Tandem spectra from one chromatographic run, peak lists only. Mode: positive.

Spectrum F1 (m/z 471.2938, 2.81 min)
msms = {113.0711: 42, 183.1495: 44, 211.1444: 44, 253.1662: 284, 271.1770: 63, 279.1820: 95, 288.2033: 62, 297.1925: 56, 302.1716: 44, 314.2191: 663, 315.2229: 60, 410.2768: 66, 427.3034: 1000, 428.3065: 157}

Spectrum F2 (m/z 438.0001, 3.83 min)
msms = {274.9938: 50, 289.0097: 628, 290.0121: 60, 293.0049: 46, 300.0020: 103, 301.0096: 34, 307.0204: 78, 330.0367: 41, 333.9898: 1000, 334.9926: 144}

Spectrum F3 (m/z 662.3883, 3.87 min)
msms = {229.1552: 89, 234.1242: 436, 249.1715: 295, 277.1665: 1000, 278.1700: 90, 342.2394: 55, 362.2557: 65, 390.2508: 348, 391.2544: 51}

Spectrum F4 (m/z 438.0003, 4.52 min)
msms = {274.9938: 36, 289.0096: 560, 290.0128: 59, 293.0048: 37, 300.0019: 88, 301.0087: 42, 307.0202: 67, 330.0363: 42, 333.9897: 1000, 334.9924: 120}

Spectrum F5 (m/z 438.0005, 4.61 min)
msms = {274.9941: 40, 289.0097: 670, 290.0128: 74, 293.0047: 46, 300.0020: 87, 307.0204: 92, 330.0358: 47, 333.9897: 1000, 334.9924: 147}

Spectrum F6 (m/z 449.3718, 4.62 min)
msms = {331.2751: 176, 332.2785: 24, 348.3017: 17, 373.2970: 155, 374.3000: 20, 390.3235: 241, 391.3268: 38, 407.3501: 165, 408.3537: 33, 415.3188: 115, 416.3224: 21, 432.3454: 464, 433.3485: 94, 449.3719: 1000}

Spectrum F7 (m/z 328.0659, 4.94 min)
msms = {128.0530: 1000, 129.0564: 228, 130.0488: 889, 146.0272: 285, 148.0230: 256, 172.0429: 799, 173.0466: 203, 174.0388: 751, 190.0323: 401, 191.0358: 119, 192.0281: 379, 208.0265: 167, 226.0159: 117, 328.0665: 774}

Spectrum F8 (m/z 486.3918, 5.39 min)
msms = {192.1135: 60, 234.1352: 27, 251.1621: 15, 252.2131: 98, 252.7147: 29, 384.3380: 33, 385.3221: 181, 386.3257: 29, 427.3439: 195, 428.3479: 33, 452.3398: 19, 469.3660: 301, 470.3695: 58, 486.3925: 1000}

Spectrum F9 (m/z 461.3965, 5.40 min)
msms = {252.2132: 272, 252.7147: 86, 384.3375: 15, 385.3220: 369, 386.3253: 51, 402.3486: 141, 403.3521: 22, 427.3440: 71, 443.3858: 20, 444.3703: 226, 445.3734: 39, 461.3971: 1000}

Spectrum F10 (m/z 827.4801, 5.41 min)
msms = {444.3703: 57, 461.3970: 40, 486.3923: 122, 503.4189: 1000, 504.4218: 194}

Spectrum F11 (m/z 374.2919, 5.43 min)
msms = {252.2131: 374, 252.7148: 121, 289.0097: 139, 315.2437: 714, 316.2473: 89, 333.9898: 202, 357.2655: 292, 358.2690: 42, 374.2921: 1000}

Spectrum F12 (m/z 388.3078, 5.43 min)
msms = {252.2131: 704, 252.7147: 215, 253.2155: 27, 287.2123: 21, 329.2593: 682, 330.2628: 70, 371.2563: 32, 371.2810: 304, 372.2831: 35, 388.3077: 1000}

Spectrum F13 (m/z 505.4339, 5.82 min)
msms = {387.3372: 150, 388.3407: 27, 404.3639: 19, 429.3592: 139, 430.3624: 25, 446.3857: 234, 447.3890: 50, 463.4123: 160, 464.4154: 31, 471.3811: 110, 472.3843: 24, 488.4076: 446, 489.4108: 97, 505.4341: 1000}

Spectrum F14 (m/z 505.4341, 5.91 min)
msms = {387.3375: 149, 388.3409: 22, 404.3638: 19, 429.3593: 135, 430.3625: 22, 446.3858: 232, 447.3892: 42, 463.4125: 170, 464.4157: 32, 471.3813: 109, 472.3844: 21, 488.4078: 442, 489.4109: 98, 505.4343: 1000}

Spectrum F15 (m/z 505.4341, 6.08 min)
msms = {333.3102: 23, 387.3378: 140, 388.3409: 22, 429.3595: 126, 430.3629: 25, 446.3860: 225, 447.3891: 48, 463.4128: 173, 464.4158: 35, 471.3816: 91, 472.3844: 20, 488.4080: 418, 489.4112: 95, 505.4346: 1000}

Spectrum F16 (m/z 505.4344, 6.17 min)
msms = {333.3104: 25, 387.3375: 137, 388.3417: 20, 429.3596: 123, 430.3629: 25, 446.3860: 219, 447.3896: 39, 463.4124: 153, 464.4155: 29, 471.3811: 112, 472.3849: 23, 488.4080: 448, 489.4113: 83, 505.4345: 1000}

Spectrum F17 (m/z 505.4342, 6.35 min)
msms = {387.3377: 136, 404.3639: 23, 429.3593: 122, 430.3628: 20, 446.3860: 218, 447.3894: 39, 463.4127: 166, 464.4157: 30, 471.3812: 95, 487.3756: 37, 488.3798: 22, 488.4082: 407, 489.4113: 80, 505.4346: 1000}

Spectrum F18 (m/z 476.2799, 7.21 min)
msms = {120.9663: 43, 313.2742: 107, 415.2227: 228, 433.2333: 1000, 434.2368: 145, 476.2752: 70}

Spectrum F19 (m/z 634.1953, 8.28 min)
msms = {274.9939: 47, 276.9320: 35, 289.0097: 361, 290.0134: 31, 292.9268: 108, 293.0048: 39, 300.0021: 79, 307.0198: 31, 330.0361: 77, 333.9897: 1000, 334.9927: 102, 351.9995: 34, 378.9876: 400, 379.9891: 40}

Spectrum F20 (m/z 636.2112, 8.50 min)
msms = {123.0805: 51, 274.9941: 41, 289.0097: 383, 290.0129: 39, 292.9267: 139, 293.0046: 31, 300.0022: 88, 307.0203: 36, 330.0363: 89, 333.9897: 1000, 334.9921: 98, 377.9792: 52, 378.9875: 450, 379.9902: 47}

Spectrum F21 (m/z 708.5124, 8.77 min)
msms = {439.2036: 43, 495.2667: 709, 496.2698: 137, 551.3291: 1000, 552.3326: 252, 607.3921: 706, 608.3956: 213, 663.4552: 177, 664.4584: 69}

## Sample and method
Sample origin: Pseudomonas sp. GV058
Mass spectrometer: Q Exactive
Preparation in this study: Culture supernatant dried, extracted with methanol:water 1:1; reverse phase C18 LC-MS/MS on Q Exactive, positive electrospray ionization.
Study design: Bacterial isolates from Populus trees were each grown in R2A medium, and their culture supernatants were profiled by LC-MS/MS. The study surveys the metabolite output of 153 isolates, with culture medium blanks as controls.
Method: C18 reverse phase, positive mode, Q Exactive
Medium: R2A
Strain: Pseudomonas sp. GV058
Extract: methanol-water (1:1)
Material: culture supernatant
Title: Populus trees 153 microbial isolates
Keywords: Populus tree, Plant-microbiome
MassIVE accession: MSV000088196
